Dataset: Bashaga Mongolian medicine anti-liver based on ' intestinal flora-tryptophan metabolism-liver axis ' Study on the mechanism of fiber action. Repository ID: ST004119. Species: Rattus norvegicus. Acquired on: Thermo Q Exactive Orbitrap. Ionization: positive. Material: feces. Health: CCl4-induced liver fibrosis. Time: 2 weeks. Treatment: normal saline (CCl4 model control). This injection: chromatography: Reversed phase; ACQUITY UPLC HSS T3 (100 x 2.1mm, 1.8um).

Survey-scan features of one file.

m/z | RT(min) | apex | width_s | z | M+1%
613.359 | 3.93 | 1.4e6 | 11 | - | -
407.279 | 3.93 | 1.4e6 | 11 | - | -
403.248 | 3.93 | 1.2e6 | 13 | - | -
114.127 | 3.93 | 1.1e6 | 9 | - | -
138.995 | 3.93 | 1.1e6 | 15 | - | -
464.283 | 3.93 | 1.1e6 | 7 | - | -
617.249 | 3.93 | 1.0e6 | 13 | 1 | 47
637.225 | 3.93 | 9.0e5 | 13 | - | -
116.144 | 3.93 | 8.9e5 | 7 | - | -
128.143 | 3.93 | 8.2e5 | 13 | - | -
132.081 | 3.93 | 8.0e5 | 13 | - | -
433.242 | 3.93 | 7.9e5 | 13 | - | -
373.306 | 3.93 | 7.8e5 | 11 | - | -
274.238 | 3.93 | 7.7e5 | 9 | - | -
471.347 | 3.93 | 7.0e5 | 17 | - | -
251.201 | 3.93 | 6.8e5 | 9 | - | -
184.003 | 3.93 | 6.7e5 | 17 | - | -
293.186 | 3.93 | 6.4e5 | 15 | - | -
313.237 | 3.93 | 6.3e5 | 11 | - | -
212.128 | 3.93 | 5.9e5 | 7 | - | -
148.133 | 3.93 | 5.7e5 | 11 | - | -
404.252 | 3.93 | 5.5e5 | 15 | - | -
480.278 | 3.93 | 4.7e5 | 9 | - | -
359.258 | 3.93 | 4.6e5 | 13 | - | -
271.649 | 3.93 | 4.5e5 | 13 | - | -
359.222 | 3.93 | 4.4e5 | 39 | - | -
409.221 | 3.93 | 4.4e5 | 37 | - | -
409.310 | 3.93 | 4.0e5 | 20 | - | -
463.305 | 3.93 | 4.0e5 | 15 | - | -
607.215 | 3.93 | 4.0e5 | 15 | - | -
461.326 | 3.93 | 3.9e5 | 30 | - | -
485.326 | 3.93 | 3.7e5 | 13 | - | -
423.289 | 3.93 | 3.5e5 | 22 | - | -
363.253 | 3.97 | 1.1e6 | 9 | - | -
445.295 | 3.97 | 7.4e5 | 15 | - | -
347.243 | 3.97 | 5.7e5 | 9 | - | -
427.284 | 3.97 | 5.5e5 | 17 | - | -
287.201 | 3.97 | 4.1e5 | 43 | - | -
512.304 | 3.97 | 3.6e5 | 11 | - | -
214.217 | 3.97 | 2.7e5 | 15 | - | -
461.289 | 3.97 | 2.2e5 | 26 | - | -
414.322 | 4.00 | 1.7e6 | 7 | - | -
401.161 | 4.00 | 1.2e6 | 11 | - | -
473.326 | 4.00 | 1.2e6 | 11 | 1 | 40
416.247 | 4.00 | 1.1e6 | 13 | - | -
413.305 | 4.00 | 9.3e5 | 11 | - | -
301.162 | 4.00 | 9.1e5 | 7 | - | -
472.349 | 4.00 | 8.4e5 | 11 | - | -
333.206 | 4.00 | 8.3e5 | 15 | - | -
442.280 | 4.00 | 7.9e5 | 13 | - | -
466.234 | 4.00 | 7.0e5 | 7 | - | -
453.336 | 4.00 | 5.9e5 | 13 | - | -
665.220 | 4.00 | 5.9e5 | 7 | - | -
643.239 | 4.00 | 5.6e5 | 9 | - | -
397.257 | 4.00 | 5.6e5 | 39 | - | -
417.263 | 4.00 | 5.3e5 | 13 | - | -
395.241 | 4.00 | 4.8e5 | 15 | - | -
369.242 | 4.00 | 4.7e5 | 17 | - | -
278.196 | 4.00 | 4.6e5 | 17 | - | -
449.327 | 4.00 | 3.9e5 | 30 | - | -
167.982 | 4.00 | 3.9e5 | 13 | - | -
181.106 | 4.00 | 3.4e5 | 9 | - | -
401.268 | 4.00 | 3.3e5 | 13 | - | -
257.190 | 4.00 | 3.1e5 | 7 | - | -
489.358 | 4.00 | 3.1e5 | 26 | - | -
456.319 | 4.00 | 2.9e5 | 22 | - | -
501.321 | 4.00 | 2.7e5 | 28 | - | -
381.227 | 4.00 | 2.6e5 | 17 | - | -
485.289 | 4.00 | 2.4e5 | 11 | - | -
549.376 | 4.00 | 2.2e5 | 22 | - | -
407.294 | 4.00 | 2.1e5 | 9 | - | -
417.335 | 4.00 | 2.0e5 | 13 | - | -
432.320 | 4.00 | 2.0e5 | 24 | - | -
505.315 | 4.00 | 1.9e5 | 11 | - | -
174.954 | 4.00 | 1.8e5 | 11 | - | -
130.065 | 4.04 | 1.0e6 | 9 | - | -
190.086 | 4.04 | 8.5e5 | 9 | - | -
277.144 | 4.04 | 7.1e5 | 11 | - | -
219.102 | 4.04 | 5.7e5 | 9 | - | -
102.536 | 4.04 | 5.4e5 | 20 | - | -
135.117 | 4.04 | 4.7e5 | 11 | - | -
361.237 | 4.04 | 2.8e5 | 17 | - | -
131.974 | 4.04 | 2.2e5 | 70 | - | -
245.154 | 4.04 | 2.1e5 | 9 | - | -
228.233 | 4.04 | 1.4e5 | 24 | - | -
189.127 | 4.04 | 1.3e5 | 24 | - | -
317.175 | 4.04 | 1.2e5 | 13 | - | -
123.056 | 4.04 | 1.2e5 | 22 | - | -
297.243 | 4.08 | 1.2e6 | 7 | - | -
391.285 | 4.08 | 1.2e6 | 9 | 1 | 26
279.232 | 4.08 | 1.2e6 | 9 | - | -
150.092 | 4.08 | 1.1e6 | 9 | - | -
246.058 | 4.08 | 1.0e6 | 7 | - | -
214.253 | 4.08 | 8.7e5 | 9 | - | -
407.206 | 4.08 | 5.0e5 | 7 | - | -
389.196 | 4.08 | 4.4e5 | 9 | - | -
333.263 | 4.08 | 4.4e5 | 7 | - | -
421.259 | 4.08 | 2.8e5 | 11 | - | -
217.159 | 4.08 | 1.1e5 | 11 | - | -
439.357 | 4.11 | 1.3e6 | 9 | - | -
